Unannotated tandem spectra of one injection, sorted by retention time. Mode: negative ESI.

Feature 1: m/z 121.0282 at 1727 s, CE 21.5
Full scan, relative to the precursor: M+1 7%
61.9867 (29), 94.0286 (44), 101.0039 (22), 105.0236 (27), 121.0282 (999)

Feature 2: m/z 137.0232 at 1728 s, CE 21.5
93.0331 (971), 108.0204 (171), 137.0233 (999)

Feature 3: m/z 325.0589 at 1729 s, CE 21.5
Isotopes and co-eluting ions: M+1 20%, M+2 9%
112.9842 (21), 162.0247 (324), 163.0324 (147), 230.8823 (17), 307.1919 (19), 307.7103 (12), 325.0588 (999)

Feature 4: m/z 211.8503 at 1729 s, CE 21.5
118.9228 (52), 179.8583 (999), 180.8584 (426), 211.8485 (158)

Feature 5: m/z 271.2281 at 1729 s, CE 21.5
68.9942 (42), 71.0312 (84), 112.9843 (781), 134.8932 (51), 224.8792 (34), 238.8676 (78), 239.8679 (56), 271.2279 (999)

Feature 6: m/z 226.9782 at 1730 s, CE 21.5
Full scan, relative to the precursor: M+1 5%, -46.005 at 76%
68.9942 (67), 112.9842 (999)

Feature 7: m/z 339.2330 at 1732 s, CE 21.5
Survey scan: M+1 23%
163.1114 (37), 339.2329 (999)

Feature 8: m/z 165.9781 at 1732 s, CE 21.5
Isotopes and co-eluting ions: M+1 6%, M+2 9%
57.9744 (8), 134.0058 (9), 165.9780 (999)

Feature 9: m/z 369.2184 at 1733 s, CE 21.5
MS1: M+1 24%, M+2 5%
69.0359 (999), 69.0691 (38), 112.9840 (109), 178.0852 (48), 232.9862 (108), 233.1654 (595), 295.1816 (963), 318.9339 (44)

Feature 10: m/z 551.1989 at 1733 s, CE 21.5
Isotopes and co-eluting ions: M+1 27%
68.9942 (108), 112.9842 (999)

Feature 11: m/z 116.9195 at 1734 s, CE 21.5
73.0280 (197), 99.9243 (999), 100.9243 (61)

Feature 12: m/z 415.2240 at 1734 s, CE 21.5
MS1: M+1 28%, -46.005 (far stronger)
55.7232 (169), 71.0170 (999), 74.3769 (148), 112.9841 (206), 114.5583 (154), 127.2696 (170), 134.2404 (159), 262.1006 (180)

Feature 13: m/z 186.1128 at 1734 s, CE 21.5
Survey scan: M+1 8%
57.9741 (30), 115.9192 (36), 125.0958 (592), 139.8881 (28), 141.9033 (21), 142.0945 (31), 142.8970 (437), 158.8919 (640), 186.1127 (999)

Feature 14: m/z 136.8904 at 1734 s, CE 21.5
93.0331 (262), 95.8647 (22), 136.8905 (999)

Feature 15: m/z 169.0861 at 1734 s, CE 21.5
71.0484 (67), 83.0485 (33), 97.0643 (59), 125.0593 (88), 125.0958 (999), 134.8640 (124), 169.0861 (380)

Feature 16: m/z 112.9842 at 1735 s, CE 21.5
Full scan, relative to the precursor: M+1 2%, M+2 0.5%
68.9943 (999), 112.9843 (101)

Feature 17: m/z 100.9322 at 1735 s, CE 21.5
57.0329 (28), 69.9118 (65), 69.9161 (88), 96.8811 (12), 100.9322 (999)

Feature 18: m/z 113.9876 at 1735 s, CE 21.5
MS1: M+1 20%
57.0331 (47), 59.0487 (60), 68.9943 (999), 69.9976 (790), 97.9298 (65), 113.9878 (149)

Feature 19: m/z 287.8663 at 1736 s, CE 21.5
161.8883 (111), 255.8761 (999), 287.8664 (47)

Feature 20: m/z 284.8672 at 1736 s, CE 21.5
112.9844 (60), 158.8893 (94), 252.8770 (999), 284.8662 (35)

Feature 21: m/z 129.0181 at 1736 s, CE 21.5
56.0181 (134), 61.9868 (367), 85.0279 (999), 101.0231 (320), 129.0180 (615)

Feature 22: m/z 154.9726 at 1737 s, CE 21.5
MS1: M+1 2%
58.9900 (127), 60.9856 (280), 68.9942 (181), 112.9842 (999)

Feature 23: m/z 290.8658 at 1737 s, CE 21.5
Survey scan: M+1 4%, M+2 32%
164.8881 (117), 258.8758 (999)

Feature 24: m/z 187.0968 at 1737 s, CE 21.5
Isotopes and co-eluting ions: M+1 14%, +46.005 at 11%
57.9742 (21), 59.0122 (26), 99.9243 (21), 125.0959 (516), 126.0996 (31), 142.8970 (174), 142.9433 (17), 143.0705 (22), 143.8978 (268), 158.8919 (303), 159.8929 (395), 169.0494 (18), 169.0860 (19), 187.0968 (999)

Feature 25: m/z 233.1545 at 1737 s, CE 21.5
83.0484 (15), 97.0641 (20), 112.9842 (93), 137.0022 (26), 138.9988 (291), 159.0640 (36), 159.8923 (20), 176.9410 (19), 188.9415 (52), 200.8640 (33), 200.9398 (53), 201.8629 (18), 201.9398 (58), 233.1527 (999)

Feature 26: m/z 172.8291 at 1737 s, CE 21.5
59.0122 (24), 70.9080 (17), 70.9121 (45), 76.9575 (27), 78.9530 (38), 111.0802 (373), 112.9842 (101), 127.1115 (30), 128.8801 (19), 129.0549 (21), 129.0909 (15), 129.8775 (27), 156.8934 (25), 172.8298 (999)

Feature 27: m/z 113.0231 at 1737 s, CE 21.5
68.9942 (999)

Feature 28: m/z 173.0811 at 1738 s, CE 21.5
59.0122 (61), 76.9574 (61), 78.9531 (94), 99.9244 (29), 100.9660 (35), 111.0802 (528), 112.9843 (170), 127.1114 (37), 128.8801 (30), 129.0540 (37), 129.0909 (48), 129.8778 (174), 155.8860 (43), 173.0810 (999)

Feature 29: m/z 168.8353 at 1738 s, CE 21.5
64.9627 (11), 71.0485 (16), 97.0643 (33), 123.0800 (13), 125.0596 (55), 125.0958 (376), 134.8638 (25), 168.8352 (999)

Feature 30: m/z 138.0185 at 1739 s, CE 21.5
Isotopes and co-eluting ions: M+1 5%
94.0283 (26), 108.0201 (109), 110.0235 (16), 111.0073 (29), 138.0185 (999)

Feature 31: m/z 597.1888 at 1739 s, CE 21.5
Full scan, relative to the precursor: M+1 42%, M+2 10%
100.9319 (140), 112.9842 (123), 115.9194 (478), 158.9744 (999)

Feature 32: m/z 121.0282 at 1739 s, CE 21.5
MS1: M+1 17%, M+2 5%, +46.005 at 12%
61.9867 (35), 94.0284 (87), 95.0569 (26), 121.0282 (999)

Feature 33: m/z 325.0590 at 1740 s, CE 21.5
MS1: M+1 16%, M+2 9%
60.9793 (9), 84.0714 (9), 153.8033 (11), 162.0247 (265), 163.0325 (154), 230.8808 (15), 252.7323 (10), 307.1899 (15), 325.0588 (999)

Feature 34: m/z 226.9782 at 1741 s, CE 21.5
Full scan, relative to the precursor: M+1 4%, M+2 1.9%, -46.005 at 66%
68.9942 (75), 112.9843 (999)

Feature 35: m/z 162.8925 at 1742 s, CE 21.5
93.0334 (9), 116.9273 (7), 116.9984 (10), 117.9821 (8), 118.9913 (18), 119.0490 (51), 151.0272 (8), 162.8927 (999)

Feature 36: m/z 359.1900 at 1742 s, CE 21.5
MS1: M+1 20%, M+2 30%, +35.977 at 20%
51.0299 (233), 70.9175 (282), 71.0304 (960), 71.0346 (505), 89.8630 (236), 112.9846 (926), 162.9039 (301), 233.1660 (999), 288.7658 (262), 295.1820 (350)

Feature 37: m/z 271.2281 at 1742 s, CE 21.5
112.9843 (748), 134.8932 (38), 238.8672 (49), 239.8680 (49), 271.2280 (999)

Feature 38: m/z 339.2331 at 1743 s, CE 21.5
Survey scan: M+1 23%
163.1115 (36), 339.2330 (999)

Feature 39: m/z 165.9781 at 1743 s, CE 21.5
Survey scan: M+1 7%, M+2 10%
57.9745 (7), 134.0056 (10), 165.9781 (999)

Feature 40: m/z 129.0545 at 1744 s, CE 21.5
61.9868 (788), 76.9318 (142), 85.0280 (999), 88.0390 (183), 94.1242 (176), 99.9241 (272), 101.0231 (411), 129.0543 (350)

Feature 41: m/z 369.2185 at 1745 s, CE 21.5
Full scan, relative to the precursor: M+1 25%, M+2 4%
69.0339 (258), 69.0381 (756), 81.0343 (38), 85.9715 (36), 232.9860 (149), 233.1657 (711), 268.2508 (42), 269.7567 (52), 295.1816 (999)

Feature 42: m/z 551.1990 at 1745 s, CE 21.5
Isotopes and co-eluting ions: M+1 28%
68.9943 (96), 112.9842 (999)

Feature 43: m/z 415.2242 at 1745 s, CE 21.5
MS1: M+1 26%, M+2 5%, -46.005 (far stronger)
79.8912 (801), 86.0238 (761), 108.8678 (883), 169.1768 (999), 275.8899 (893), 284.7627 (888)

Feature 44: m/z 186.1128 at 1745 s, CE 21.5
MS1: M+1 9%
57.9740 (23), 115.9198 (23), 125.0593 (19), 125.0958 (616), 127.8886 (23), 139.8877 (25), 141.9043 (33), 142.0945 (22), 142.8972 (181), 158.8922 (298), 186.1127 (999)

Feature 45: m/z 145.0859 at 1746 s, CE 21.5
83.0487 (277), 99.0801 (126), 99.9242 (56), 100.9322 (337), 101.0593 (310), 101.9324 (36), 115.9194 (999), 116.9194 (110), 116.9269 (34), 116.9874 (31), 145.0857 (167)

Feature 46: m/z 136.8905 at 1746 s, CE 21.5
57.9450 (23), 69.9974 (262), 93.0331 (416), 136.8905 (999)

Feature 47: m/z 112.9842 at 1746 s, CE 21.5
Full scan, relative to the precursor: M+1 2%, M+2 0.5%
68.9942 (999), 112.9842 (101)

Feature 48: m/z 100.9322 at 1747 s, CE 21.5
57.0331 (23), 70.8914 (87), 100.9322 (999)

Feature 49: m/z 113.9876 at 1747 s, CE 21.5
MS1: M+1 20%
57.0329 (47), 59.0487 (60), 68.9942 (999), 69.9976 (865), 97.9299 (68), 113.9876 (197)

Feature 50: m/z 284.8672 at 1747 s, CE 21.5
112.9842 (49), 158.8896 (109), 252.8770 (999), 284.8670 (33)

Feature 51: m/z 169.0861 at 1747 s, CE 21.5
69.0331 (38), 71.0487 (87), 97.0645 (86), 100.9663 (51), 125.0595 (127), 125.0959 (999), 132.8676 (41), 134.8642 (115), 169.0861 (416)

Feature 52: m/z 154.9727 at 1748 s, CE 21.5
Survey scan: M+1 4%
58.9900 (108), 60.9856 (263), 68.9942 (172), 112.9843 (999), 154.9727 (30)

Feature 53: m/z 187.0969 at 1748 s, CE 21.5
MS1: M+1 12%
59.0123 (15), 99.9245 (25), 100.9321 (16), 115.9195 (27), 116.9269 (16), 125.0603 (16), 125.0960 (454), 126.0994 (41), 142.8973 (155), 143.0706 (21), 143.8978 (210), 158.8921 (232), 159.8929 (363), 187.0970 (999)

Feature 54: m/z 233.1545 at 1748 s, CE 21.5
83.0488 (20), 97.0649 (16), 112.9843 (131), 137.0033 (31), 138.9989 (313), 159.0650 (22), 159.8928 (13), 176.9415 (12), 188.9418 (55), 200.8656 (26), 200.9397 (45), 201.8648 (14), 201.9397 (37), 233.1525 (999)

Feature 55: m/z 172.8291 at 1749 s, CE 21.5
59.0122 (30), 76.9572 (46), 78.9530 (65), 111.0436 (16), 111.0802 (347), 112.9842 (126), 127.1114 (19), 128.8805 (17), 129.0547 (27), 129.0906 (40), 129.8778 (28), 155.8859 (15), 156.8940 (26), 172.8298 (999)

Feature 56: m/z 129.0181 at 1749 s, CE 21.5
61.9868 (723), 70.0092 (861), 70.0136 (861), 85.0281 (999), 101.0224 (352), 129.0179 (714)

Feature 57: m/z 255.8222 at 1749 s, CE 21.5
112.9843 (99), 161.8885 (393), 219.8449 (999), 255.8222 (135)

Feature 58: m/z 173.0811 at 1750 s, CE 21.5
59.0122 (44), 61.9868 (26), 76.9573 (62), 78.9530 (99), 99.9243 (25), 111.0801 (509), 112.9843 (214), 127.1115 (30), 128.8791 (33), 129.0543 (39), 129.0906 (42), 129.8783 (168), 156.8938 (32), 173.0810 (999)

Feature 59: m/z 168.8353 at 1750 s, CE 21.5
71.0487 (29), 79.1055 (13), 83.0493 (14), 97.0646 (23), 100.9657 (14), 125.0595 (49), 125.0959 (420), 134.8640 (22), 168.8353 (999)

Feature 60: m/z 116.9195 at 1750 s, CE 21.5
70.9497 (83), 73.0280 (342), 99.9243 (999), 100.9243 (79)

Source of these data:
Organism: Solanum lycopersicum
MS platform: Thermo Q Exactive Plus Orbitrap
This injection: method: C30 reversed phase, negative mode; strain: Moneymaker; material: roots; extract: isopropanol/chloroform/methanol lipid extraction; treatment: control (no waterlogging)
Title: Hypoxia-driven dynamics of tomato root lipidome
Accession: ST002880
